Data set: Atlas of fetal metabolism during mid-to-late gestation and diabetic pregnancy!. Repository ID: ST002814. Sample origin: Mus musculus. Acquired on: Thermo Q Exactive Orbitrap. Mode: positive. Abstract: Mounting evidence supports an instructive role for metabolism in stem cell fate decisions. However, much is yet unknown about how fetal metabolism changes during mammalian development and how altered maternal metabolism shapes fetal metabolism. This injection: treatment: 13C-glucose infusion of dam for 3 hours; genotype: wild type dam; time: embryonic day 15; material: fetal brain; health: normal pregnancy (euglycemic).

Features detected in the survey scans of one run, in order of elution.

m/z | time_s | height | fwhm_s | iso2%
234.0899 | 1394 | 5.0e3 | 101 | -
138.0656 | 1398 | 1.7e4 | 56 | -
198.0543 | 1398 | 9.0e3 | 18 | -
164.9699 | 1401 | 9.0e3 | 111 | -
138.0544 | 1401 | 4.7e3 | 141 | -
186.9517 | 1405 | 1.2e4 | 121 | -
147.0546 | 1405 | 6.1e3 | 21 | -
148.0598 | 1409 | 2.0e4 | 191 | -
147.0758 | 1409 | 1.5e4 | 117 | -
136.1115 | 1409 | 7.2e3 | 35 | -
198.0073 | 1409 | 6.4e3 | 119 | -
134.0443 | 1409 | 3.9e3 | 39 | -
178.9854 | 1412 | 4.4e4 | 133 | -
200.9673 | 1412 | 1.9e4 | 158 | -
180.9808 | 1412 | 1.7e4 | 121 | -
169.0012 | 1412 | 1.1e4 | 111 | -
151.0318 | 1412 | 6.5e3 | 21 | -
298.3451 | 1412 | 6.4e3 | 47 | -
216.9783 | 1412 | 5.2e3 | 115 | -
188.9473 | 1412 | 5.2e3 | 50 | -
299.3039 | 1412 | 5.0e3 | 79 | -
254.1485 | 1412 | 3.4e3 | 21 | -
270.3139 | 1416 | 8.3e3 | 47 | -
209.0119 | 1416 | 4.4e3 | 69 | -
183.9917 | 1419 | 4.3e3 | 57 | -
285.1790 | 1419 | 3.8e3 | 54 | -
392.9578 | 1419 | 3.6e3 | 47 | -
139.0748 | 1419 | 3.5e3 | 39 | -
166.9653 | 1419 | 3.5e3 | 25 | -
194.9965 | 1423 | 3.3e4 | 140 | -
196.0120 | 1423 | 1.4e4 | 129 | -
181.9962 | 1423 | 9.0e3 | 133 | -
196.9941 | 1423 | 5.1e3 | 87 | -
421.3195 | 1423 | 3.9e3 | 109 | -
242.2828 | 1427 | 2.3e4 | 50 | -
214.9826 | 1427 | 1.3e4 | 172 | -
212.1290 | 1427 | 9.7e3 | 18 | -
202.9627 | 1427 | 7.3e3 | 166 | -
212.0236 | 1427 | 6.3e3 | 134 | -
115.0752 | 1427 | 4.5e3 | 54 | -
183.0167 | 1427 | 3.5e3 | 32 | -
298.2725 | 1427 | 3.5e3 | 43 | -
214.2518 | 1430 | 1.9e4 | 65 | -
207.0167 | 1430 | 1.2e4 | 148 | -
295.9711 | 1430 | 6.0e3 | 190 | -
139.9873 | 1430 | 3.3e3 | 25 | -
210.0275 | 1434 | 1.2e4 | 133 | -
230.1295 | 1434 | 5.1e3 | 32 | -
170.9966 | 1434 | 4.6e3 | 75 | -
193.0011 | 1437 | 8.6e4 | 137 | -
150.0665 | 1437 | 3.7e3 | 47 | -
371.0272 | 1441 | 5.5e3 | 148 | -
216.9412 | 1441 | 3.6e3 | 39 | -
177.1478 | 1441 | 3.6e3 | 43 | -
322.0347 | 1441 | 3.4e3 | 36 | -
215.1566 | 1445 | 3.9e3 | 50 | -
194.0043 | 1448 | 6.1e3 | 104 | -
244.2620 | 1448 | 5.5e3 | 32 | -
229.1789 | 1448 | 4.4e3 | 72 | -
240.1346 | 1448 | 4.1e3 | 80 | -
242.1738 | 1448 | 3.9e3 | 61 | -
260.1476 | 1448 | 3.8e3 | 36 | -
143.0697 | 1448 | 3.1e3 | 29 | -
231.1578 | 1452 | 4.5e3 | 119 | -
181.0137 | 1452 | 4.0e3 | 54 | -
239.1277 | 1455 | 5.6e3 | 218 | -
309.1791 | 1455 | 4.0e3 | 36 | -
119.0853 | 1455 | 3.5e3 | 22 | -
495.9319 | 1455 | 3.3e3 | 36 | -
468.3867 | 1459 | 3.6e3 | 58 | -
323.1682 | 1459 | 3.5e3 | 69 | -
140.0700 | 1459 | 3.4e3 | 32 | -
331.1718 | 1463 | 3.6e3 | 32 | -
205.1426 | 1463 | 3.3e3 | 40 | -
241.2151 | 1466 | 3.8e3 | 65 | -
152.0699 | 1466 | 3.7e3 | 65 | -
148.0961 | 1470 | 3.6e3 | 18 | -
212.0624 | 1473 | 7.6e3 | 47 | -
327.0761 | 1473 | 3.9e3 | 25 | -
306.2984 | 1473 | 3.4e3 | 54 | -
157.1329 | 1477 | 4.0e3 | 93 | -
361.2101 | 1477 | 4.0e3 | 94 | -
333.1877 | 1477 | 3.9e3 | 44 | -
164.1356 | 1484 | 4.0e3 | 108 | -
346.0299 | 1484 | 3.9e3 | 18 | -
131.1062 | 1488 | 4.0e3 | 123 | -
309.1790 | 1492 | 3.7e3 | 43 | -
237.1845 | 1492 | 3.5e3 | 43 | -
134.0707 | 1492 | 3.3e3 | 22 | -
327.1685 | 1495 | 3.6e3 | 69 | -
258.2777 | 1502 | 5.2e3 | 101 | -
170.0806 | 1502 | 3.9e3 | 123 | -
149.0592 | 1502 | 3.8e3 | 65 | -
299.1585 | 1506 | 3.8e3 | 61 | -
155.0808 | 1506 | 3.7e3 | 36 | -
208.1072 | 1506 | 3.6e3 | 65 | -
137.0244 | 1506 | 3.4e3 | 25 | -
171.1196 | 1510 | 7.4e3 | 40 | -
215.1379 | 1510 | 4.4e3 | 76 | -
191.1270 | 1510 | 4.0e3 | 108 | -
267.1703 | 1510 | 3.8e3 | 54 | -
161.1165 | 1510 | 3.6e3 | 36 | -
409.2423 | 1513 | 7.4e3 | 246 | -
193.1426 | 1513 | 4.1e3 | 162 | -
225.1834 | 1513 | 3.9e3 | 83 | -
177.0850 | 1517 | 4.3e3 | 257 | -
254.1485 | 1517 | 3.8e3 | 90 | -
257.2205 | 1521 | 3.7e3 | 33 | -
230.2467 | 1524 | 6.2e4 | 43 | -
171.1714 | 1524 | 1.0e4 | 65 | -
229.1256 | 1524 | 5.0e3 | 137 | -
253.1465 | 1524 | 4.5e3 | 32 | -
205.1426 | 1524 | 4.1e3 | 43 | -
331.1842 | 1524 | 3.9e3 | 133 | -
269.2095 | 1524 | 3.7e3 | 83 | -
212.1298 | 1528 | 2.5e4 | 14 | -
194.1531 | 1528 | 1.1e4 | 54 | -
171.1029 | 1528 | 5.6e3 | 94 | -
385.1447 | 1528 | 4.0e3 | 65 | -
103.0866 | 1528 | 3.7e3 | 29 | -
218.2106 | 1528 | 3.6e3 | 25 | -
212.1729 | 1531 | 1.4e4 | 25 | -
211.0958 | 1531 | 3.7e3 | 108 | -
323.1680 | 1531 | 3.4e3 | 26 | -
139.0748 | 1535 | 4.1e3 | 105 | -
152.0699 | 1535 | 3.9e3 | 28 | -
205.1174 | 1535 | 3.4e3 | 40 | -
212.0576 | 1539 | 2.0e4 | 18 | -
304.2982 | 1539 | 1.5e4 | 46 | -
201.1476 | 1539 | 4.2e3 | 187 | -
159.1485 | 1542 | 7.3e3 | 260 | -
104.0823 | 1542 | 3.9e3 | 18 | -
452.3920 | 1546 | 5.3e3 | 144 | -
212.1364 | 1550 | 9.7e3 | 32 | -
91.0544 | 1550 | 6.7e3 | 126 | -
341.2162 | 1550 | 5.7e3 | 120 | -
223.1679 | 1550 | 5.0e3 | 103 | -
135.0799 | 1550 | 4.9e3 | 260 | -
226.1586 | 1550 | 4.6e3 | 53 | -
306.2983 | 1550 | 4.6e3 | 46 | -
209.0591 | 1550 | 4.6e3 | 36 | -
224.1274 | 1550 | 3.9e3 | 18 | -
202.2156 | 1553 | 2.4e4 | 39 | -
171.1042 | 1553 | 6.3e3 | 202 | -
171.1060 | 1553 | 5.5e3 | 46 | -
380.3347 | 1553 | 4.6e3 | 204 | -
343.2037 | 1553 | 4.2e3 | 97 | -
212.0736 | 1556 | 1.1e4 | 60 | -
212.1168 | 1556 | 8.4e3 | 46 | -
171.1197 | 1556 | 7.8e3 | 61 | -
327.0761 | 1556 | 6.1e3 | 53 | -
570.4542 | 1556 | 4.1e3 | 35 | -
240.1218 | 1556 | 3.6e3 | 25 | -
192.1376 | 1560 | 4.3e3 | 60 | -
112.0504 | 1560 | 3.9e3 | 39 | -
212.1277 | 1564 | 3.7e4 | 46 | -
490.9775 | 1564 | 6.0e3 | 39 | -
149.0592 | 1564 | 4.6e3 | 71 | -
119.0853 | 1564 | 4.1e3 | 100 | -
215.1013 | 1564 | 4.1e3 | 46 | -
371.0274 | 1564 | 3.7e3 | 25 | -
211.0957 | 1567 | 4.4e3 | 32 | -
226.1213 | 1567 | 4.2e3 | 35 | -
168.1013 | 1567 | 4.0e3 | 53 | -
228.2674 | 1571 | 8.0e3 | 89 | -
212.0686 | 1571 | 5.4e3 | 28 | -
287.2200 | 1571 | 4.7e3 | 169 | -
225.1836 | 1571 | 4.1e3 | 81 | -
190.1154 | 1578 | 3.7e3 | 25 | -
204.0855 | 1581 | 3.9e3 | 39 | -
212.1773 | 1592 | 3.6e4 | 32 | -
171.1732 | 1592 | 9.0e3 | 46 | -
104.0987 | 1595 | 4.9e3 | 49 | -
230.1295 | 1595 | 4.8e3 | 21 | -
212.0593 | 1599 | 3.9e4 | 28 | -
171.1197 | 1599 | 7.6e3 | 60 | -
213.1946 | 1599 | 4.8e3 | 46 | -
174.1844 | 1599 | 4.6e3 | 32 | -
214.2156 | 1602 | 7.1e3 | 60 | -
174.1481 | 1602 | 4.6e3 | 60 | -
224.0903 | 1602 | 4.5e3 | 208 | -
331.1844 | 1602 | 4.4e3 | 32 | -
421.3195 | 1602 | 4.0e3 | 81 | -
385.1446 | 1602 | 3.9e3 | 70 | -
230.2098 | 1602 | 3.5e3 | 35 | -
158.1897 | 1606 | 3.9e4 | 73 | -
200.2363 | 1606 | 8.6e3 | 113 | -
187.2240 | 1606 | 5.4e3 | 106 | -
194.1377 | 1606 | 4.5e3 | 146 | -
241.1434 | 1606 | 4.5e3 | 218 | -
240.1217 | 1606 | 3.8e3 | 32 | -
171.1369 | 1609 | 2.2e4 | 21 | -
177.1477 | 1609 | 4.5e3 | 95 | -
240.1346 | 1609 | 4.5e3 | 96 | -
199.0959 | 1609 | 4.4e3 | 197 | -
116.1068 | 1609 | 4.1e3 | 66 | -
242.1378 | 1609 | 3.9e3 | 28 | -
232.1895 | 1609 | 3.5e3 | 39 | -
194.1532 | 1613 | 9.4e3 | 53 | -
166.0492 | 1613 | 4.4e3 | 28 | -
104.0821 | 1616 | 4.8e3 | 63 | -
287.2200 | 1616 | 4.7e3 | 32 | -
170.0805 | 1616 | 4.7e3 | 105 | -
433.0398 | 1616 | 3.8e3 | 25 | -
186.2209 | 1620 | 3.8e4 | 171 | -
136.1115 | 1620 | 4.7e3 | 88 | -
280.1527 | 1620 | 4.2e3 | 42 | -
153.0501 | 1623 | 4.5e3 | 28 | -
231.0496 | 1623 | 4.3e3 | 67 | -
245.2094 | 1623 | 4.3e3 | 124 | -
143.0697 | 1623 | 4.2e3 | 56 | -
212.0680 | 1627 | 6.4e3 | 35 | -
171.1047 | 1627 | 5.3e3 | 38 | -
149.0592 | 1627 | 4.7e3 | 49 | -
138.0907 | 1627 | 4.3e3 | 60 | -
119.0853 | 1627 | 4.0e3 | 28 | -
152.0699 | 1634 | 4.1e3 | 35 | -
383.2019 | 1637 | 4.0e3 | 28 | -
195.1124 | 1637 | 3.9e3 | 38 | -
212.1192 | 1644 | 8.9e3 | 42 | -
164.1356 | 1648 | 4.3e3 | 73 | -
260.1478 | 1648 | 3.6e3 | 35 | -
171.1197 | 1651 | 7.9e3 | 28 | -
180.1124 | 1651 | 4.5e3 | 28 | -
211.0957 | 1651 | 4.3e3 | 17 | -
139.0748 | 1655 | 4.1e3 | 59 | -
212.1256 | 1669 | 4.4e4 | 18 | -
